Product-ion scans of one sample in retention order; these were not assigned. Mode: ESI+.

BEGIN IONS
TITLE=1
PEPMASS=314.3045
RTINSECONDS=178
57.076 2
268.298 6
286.312 58
296.293 24
297.245 2
314.306 100
END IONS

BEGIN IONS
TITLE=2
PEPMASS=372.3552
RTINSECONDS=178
59.062 100
95.090 8
116.965 9
153.174 6
195.041 13
196.036 7
229.047 3
354.304 12
355.105 46
356.226 8
372.356 99
END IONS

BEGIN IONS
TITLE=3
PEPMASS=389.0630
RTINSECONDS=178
116.968 29
134.978 4
195.036 100
371.055 22
389.061 6
END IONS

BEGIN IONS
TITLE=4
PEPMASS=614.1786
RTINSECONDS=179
97.105 3
133.093 5
151.113 5
165.127 4
171.137 4
175.145 5
179.143 4
183.139 4
193.159 5
221.224 5
245.225 11
263.239 27
281.248 95
299.257 30
317.266 67
407.394 5
555.161 11
555.200 4
561.476 6
579.492 27
597.505 26
614.184 100
END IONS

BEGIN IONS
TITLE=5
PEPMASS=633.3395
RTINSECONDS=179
59.062 4
498.150 16
512.169 5
555.153 7
556.158 5
557.155 6
560.158 4
571.181 21
573.153 4
615.153 6
616.176 100
633.339 27
END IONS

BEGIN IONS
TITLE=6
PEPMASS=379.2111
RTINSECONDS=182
71.088 5
98.979 14
100.111 4
149.024 54
154.935 6
172.942 14
184.980 7
196.946 21
201.048 13
214.956 100
217.017 3
217.027 15
232.967 7
256.961 40
257.005 36
258.966 56
274.947 9
275.004 7
280.094 37
318.977 12
319.009 19
319.193 10
END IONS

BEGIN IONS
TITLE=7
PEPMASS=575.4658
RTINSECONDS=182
195.039 5
199.022 8
215.147 4
223.055 4
271.208 7
279.117 15
321.025 11
335.166 9
335.174 3
377.091 19
389.365 5
397.302 6
433.152 91
433.196 3
433.328 8
433.360 5
441.236 3
451.181 3
489.222 3
507.228 7
515.242 13
521.429 11
539.429 5
539.457 6
557.411 3
557.452 29
558.279 3
575.460 100
END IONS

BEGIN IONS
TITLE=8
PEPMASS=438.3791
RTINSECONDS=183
59.063 9
89.061 12
133.086 17
149.026 4
169.027 12
177.111 5
195.035 5
195.120 3
239.150 100
244.159 4
256.968 5
257.967 5
317.995 3
403.337 11
403.358 6
403.399 3
421.252 4
421.277 10
421.352 51
438.376 92
END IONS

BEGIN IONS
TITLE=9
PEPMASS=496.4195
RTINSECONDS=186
59.061 2
89.062 8
104.108 4
133.086 10
165.166 2
177.112 8
184.074 32
195.122 3
221.135 4
239.154 4
263.251 2
283.175 54
283.204 3
302.293 5
381.283 3
433.403 2
436.039 4
443.374 6
443.400 5
461.391 10
478.318 14
479.347 3
479.381 13
479.401 12
494.830 2
496.418 100
END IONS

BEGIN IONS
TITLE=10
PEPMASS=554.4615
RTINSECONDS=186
207.030 12
223.064 29
266.999 20
281.051 23
285.013 5
297.084 5
355.070 76
371.101 100
519.138 4
537.154 7
554.457 9
END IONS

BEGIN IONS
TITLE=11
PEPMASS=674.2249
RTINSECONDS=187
286.309 5
555.174 4
557.169 4
614.183 100
616.178 92
638.137 3
674.220 16
END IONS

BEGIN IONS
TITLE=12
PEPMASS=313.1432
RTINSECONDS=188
59.062 5
65.042 4
91.056 88
118.086 6
119.092 15
121.026 10
123.113 3
149.022 100
205.087 22
207.137 6
295.098 8
296.221 4
END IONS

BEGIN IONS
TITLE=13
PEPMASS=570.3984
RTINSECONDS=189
371.226 21
377.342 100
401.338 9
419.349 5
481.323 7
489.454 5
499.437 6
517.348 8
517.479 4
535.478 4
553.489 4
END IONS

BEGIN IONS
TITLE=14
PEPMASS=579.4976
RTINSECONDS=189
59.063 15
135.109 3
149.088 6
195.029 7
263.232 12
543.468 35
561.457 38
561.479 41
561.495 29
579.492 100
END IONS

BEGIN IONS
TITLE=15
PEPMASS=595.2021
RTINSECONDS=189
59.062 23
287.313 4
297.226 8
392.360 5
401.190 25
405.390 5
406.362 4
406.372 21
414.940 6
414.962 6
430.983 4
437.388 4
535.354 15
542.454 10
559.479 10
560.474 100
560.510 18
563.862 4
577.458 15
577.495 11
578.478 38
595.209 18
END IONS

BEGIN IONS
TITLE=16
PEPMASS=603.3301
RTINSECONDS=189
59.062 10
59.068 5
91.054 2
195.037 1
229.002 9
240.082 10
240.099 2
323.278 4
379.100 2
435.170 21
439.056 10
439.195 2
481.233 6
541.161 4
543.279 1
543.332 4
543.365 9
543.376 7
545.124 14
545.250 4
585.473 7
586.393 3
603.329 100
END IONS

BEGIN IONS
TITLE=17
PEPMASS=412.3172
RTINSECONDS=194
100.113 13
148.888 3
217.017 100
218.021 94
232.980 22
250.992 10
275.260 34
293.005 28
311.015 4
330.241 5
330.258 4
352.048 10
352.315 20
394.358 3
394.376 4
395.286 12
395.376 4
412.320 16
END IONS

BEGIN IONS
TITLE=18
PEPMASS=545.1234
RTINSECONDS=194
91.054 59
123.027 8
148.024 4
152.981 34
181.101 4
195.037 13
201.045 52
219.055 10
240.086 100
272.058 93
321.236 8
351.157 6
351.193 20
351.299 4
367.403 4
381.280 19
397.189 4
435.173 9
440.216 9
485.226 12
545.118 44
END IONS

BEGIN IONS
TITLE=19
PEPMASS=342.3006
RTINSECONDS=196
195.026 5
195.042 13
296.296 100
296.327 15
301.074 17
324.232 32
325.309 3
342.301 54
END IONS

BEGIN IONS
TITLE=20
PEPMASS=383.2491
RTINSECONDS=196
323.225 100
324.229 3
341.233 18
383.253 25
END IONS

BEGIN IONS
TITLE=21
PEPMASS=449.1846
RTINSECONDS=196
104.993 11
117.011 6
147.020 7
165.035 5
243.018 16
243.036 4
315.228 10
346.940 4
367.282 100
389.262 36
417.158 11
432.348 4
449.182 51
END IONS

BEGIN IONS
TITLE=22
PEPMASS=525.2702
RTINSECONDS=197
180.976 3
184.075 15
185.073 3
391.207 9
391.220 5
405.230 100
423.231 12
423.255 7
465.229 12
465.252 83
507.370 4
525.276 18
END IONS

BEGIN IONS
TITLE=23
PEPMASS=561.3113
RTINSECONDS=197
217.017 100
367.281 11
443.268 5
561.313 32
END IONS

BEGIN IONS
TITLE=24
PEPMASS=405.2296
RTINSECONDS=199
59.064 10
81.050 3
93.071 3
100.114 1
109.096 1
152.990 4
195.033 16
265.032 2
323.223 17
345.213 27
364.241 21
370.300 15
387.282 6
405.224 100
END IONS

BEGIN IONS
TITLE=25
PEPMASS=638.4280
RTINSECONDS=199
59.063 21
195.035 1
219.183 1
232.986 2
233.979 1
250.985 1
253.084 1
292.999 1
443.250 1
444.259 3
504.209 1
504.231 2
504.251 2
516.631 1
517.247 2
517.278 1
518.256 11
521.132 1
526.179 1
578.264 4
578.301 1
582.232 1
594.159 2
636.362 1
636.412 2
638.427 100
END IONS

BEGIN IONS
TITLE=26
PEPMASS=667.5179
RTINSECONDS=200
309.210 17
323.227 31
327.217 3
327.235 2
341.232 7
382.286 1
383.250 8
555.269 2
607.373 2
607.492 23
614.179 1
625.502 2
667.518 100
END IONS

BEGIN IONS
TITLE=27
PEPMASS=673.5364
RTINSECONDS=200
329.243 100
367.278 12
389.268 4
574.392 4
613.491 4
673.533 58
END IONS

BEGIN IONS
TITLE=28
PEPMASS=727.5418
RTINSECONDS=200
309.209 17
323.225 13
341.241 3
383.246 8
443.263 18
607.497 18
667.514 100
END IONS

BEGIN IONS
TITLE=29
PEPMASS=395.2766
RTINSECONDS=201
98.938 4
140.985 6
195.036 6
195.125 4
201.045 61
201.071 3
219.058 8
232.979 5
233.007 2
294.007 4
335.051 5
335.235 2
378.314 2
378.333 6
395.275 100
END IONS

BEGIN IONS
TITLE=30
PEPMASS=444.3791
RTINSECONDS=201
59.063 76
100.112 4
310.214 8
323.223 6
324.230 19
342.248 2
384.247 6
444.379 100
END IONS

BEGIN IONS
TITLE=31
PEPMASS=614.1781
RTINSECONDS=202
89.062 1
133.085 2
149.128 1
177.106 1
195.047 1
197.155 1
245.228 2
261.279 1
263.237 5
281.247 16
299.257 5
317.266 8
318.953 1
329.243 2
330.238 2
415.245 1
415.261 5
533.512 2
554.230 1
555.171 13
555.209 1
561.482 12
579.501 12
597.421 4
597.460 1
597.497 6
597.520 1
614.177 100
END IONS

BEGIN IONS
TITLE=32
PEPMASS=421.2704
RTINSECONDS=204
71.086 5
112.997 28
169.025 99
169.040 13
195.027 9
198.957 13
214.935 4
256.961 4
256.975 8
257.003 23
259.062 8
275.016 25
285.985 4
300.988 17
316.903 9
321.138 9
338.963 11
338.975 16
361.045 12
403.311 5
421.271 100
END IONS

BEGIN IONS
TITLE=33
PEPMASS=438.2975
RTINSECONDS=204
113.000 14
169.025 70
239.152 7
421.268 100
421.354 3
438.300 14
END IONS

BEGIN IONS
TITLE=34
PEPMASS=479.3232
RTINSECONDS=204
59.063 41
112.077 3
140.068 7
141.072 3
165.084 6
176.068 8
177.065 3
177.076 3
195.038 4
309.237 4
314.995 3
387.376 5
415.375 34
417.387 4
443.364 20
443.385 9
461.375 47
479.323 100
END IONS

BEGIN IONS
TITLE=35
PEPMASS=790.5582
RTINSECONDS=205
184.073 15
550.241 1
730.405 1
732.361 1
732.387 1
732.424 2
754.541 1
772.549 19
790.550 100
END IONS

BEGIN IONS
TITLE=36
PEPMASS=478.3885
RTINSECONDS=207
112.075 2
136.076 1
140.072 6
164.071 4
176.071 5
195.034 2
414.373 9
424.356 3
432.390 2
442.368 19
460.380 42
478.386 100
END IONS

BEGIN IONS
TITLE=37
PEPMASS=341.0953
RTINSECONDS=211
59.060 2
91.058 1
99.010 4
117.022 4
152.053 3
165.061 2
229.040 16
265.051 6
265.068 4
341.095 100
END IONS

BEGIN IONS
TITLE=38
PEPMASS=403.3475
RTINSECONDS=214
59.062 24
97.116 8
115.044 17
120.089 6
184.074 8
209.205 9
212.937 9
236.932 31
238.918 6
245.106 3
280.930 26
298.953 28
298.992 27
299.005 3
341.411 4
342.945 22
342.969 6
343.094 33
343.227 15
343.262 32
357.130 11
367.336 8
368.323 34
385.265 12
385.333 100
386.326 27
END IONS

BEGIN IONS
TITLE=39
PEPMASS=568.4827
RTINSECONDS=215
239.149 3
242.284 4
256.294 6
265.220 8
279.233 20
374.369 4
497.441 25
510.312 12
515.439 21
533.453 100
550.355 12
550.413 7
551.448 24
551.475 5
END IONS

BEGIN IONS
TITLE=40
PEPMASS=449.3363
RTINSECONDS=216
59.063 89
195.037 5
238.969 4
254.994 3
255.102 4
297.237 3
301.010 3
324.957 10
388.985 13
414.300 3
449.334 100
END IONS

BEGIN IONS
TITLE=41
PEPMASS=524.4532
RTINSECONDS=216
86.098 2
89.062 5
104.106 7
125.002 2
133.089 5
177.111 3
184.074 50
258.129 2
283.167 6
313.316 3
319.284 2
341.303 3
464.294 6
471.401 2
471.437 3
489.452 3
506.349 11
506.366 4
507.425 65
522.750 2
524.450 100
END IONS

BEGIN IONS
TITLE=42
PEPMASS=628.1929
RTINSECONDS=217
133.089 4
147.062 4
149.048 3
207.029 6
223.064 23
241.079 4
267.002 20
281.048 16
297.084 6
341.015 17
355.070 80
371.101 100
389.113 5
415.253 13
429.086 17
435.379 25
435.405 5
445.116 20
445.141 4
567.939 5
577.122 5
593.148 12
611.406 4
628.196 41
END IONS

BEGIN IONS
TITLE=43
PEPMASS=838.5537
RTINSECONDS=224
184.073 14
655.487 2
779.478 1
820.485 1
820.545 11
838.551 100
END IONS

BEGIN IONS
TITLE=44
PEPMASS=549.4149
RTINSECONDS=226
57.073 3
59.063 3
89.060 9
116.969 3
117.093 2
128.955 2
133.087 11
177.114 5
195.035 8
237.085 4
265.181 2
319.193 2
335.104 2
341.337 3
385.372 5
406.256 4
408.353 2
414.764 5
427.014 5
487.244 4
489.243 21
496.424 4
514.403 3
531.349 2
532.401 3
532.431 15
540.898 31
549.415 100
END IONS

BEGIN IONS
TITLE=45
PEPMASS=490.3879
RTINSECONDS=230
83.087 6
100.113 100
195.035 22
209.085 6
237.081 32
298.037 5
391.277 12
430.178 3
434.160 12
455.315 6
455.357 22
473.278 6
END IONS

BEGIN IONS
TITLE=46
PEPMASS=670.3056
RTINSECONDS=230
59.062 4
329.102 5
541.146 5
541.168 8
597.203 8
597.227 18
617.189 3
653.281 100
653.361 3
670.300 10
END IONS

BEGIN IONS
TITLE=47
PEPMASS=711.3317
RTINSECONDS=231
59.062 11
100.114 4
341.117 5
425.299 4
425.319 3
426.313 20
517.337 4
517.370 4
616.170 7
650.117 7
651.147 100
651.245 9
694.591 10
711.334 86
END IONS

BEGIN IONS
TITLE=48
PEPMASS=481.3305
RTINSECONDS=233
167.066 7
168.078 5
169.032 7
195.037 10
198.957 3
207.030 3
224.064 4
247.993 3
256.975 3
256.994 5
272.964 4
275.006 5
286.305 26
287.315 51
300.998 9
327.287 100
338.957 3
338.976 5
358.930 3
420.963 7
420.974 4
421.258 6
421.283 4
446.363 15
446.378 7
463.321 6
END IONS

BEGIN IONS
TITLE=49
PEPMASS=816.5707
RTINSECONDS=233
184.073 16
185.075 1
676.456 1
716.460 1
716.485 1
798.561 18
816.570 100
END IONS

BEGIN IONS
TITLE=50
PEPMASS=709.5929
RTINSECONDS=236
117.092 4
175.131 7
184.068 5
233.167 4
425.314 100
523.752 3
692.500 8
692.545 6
692.566 21
END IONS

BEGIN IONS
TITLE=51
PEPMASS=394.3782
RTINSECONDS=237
59.063 100
149.025 3
195.124 17
232.985 17
293.007 13
335.066 4
377.252 10
377.275 13
377.319 10
394.375 47
END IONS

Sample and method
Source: Homo sapiens
Time: baseline before first ECT
Clinical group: treatment-resistant depression
Treatment: electroconvulsive therapy
Material: blood plasma
Method: QTOF positive mode
Study: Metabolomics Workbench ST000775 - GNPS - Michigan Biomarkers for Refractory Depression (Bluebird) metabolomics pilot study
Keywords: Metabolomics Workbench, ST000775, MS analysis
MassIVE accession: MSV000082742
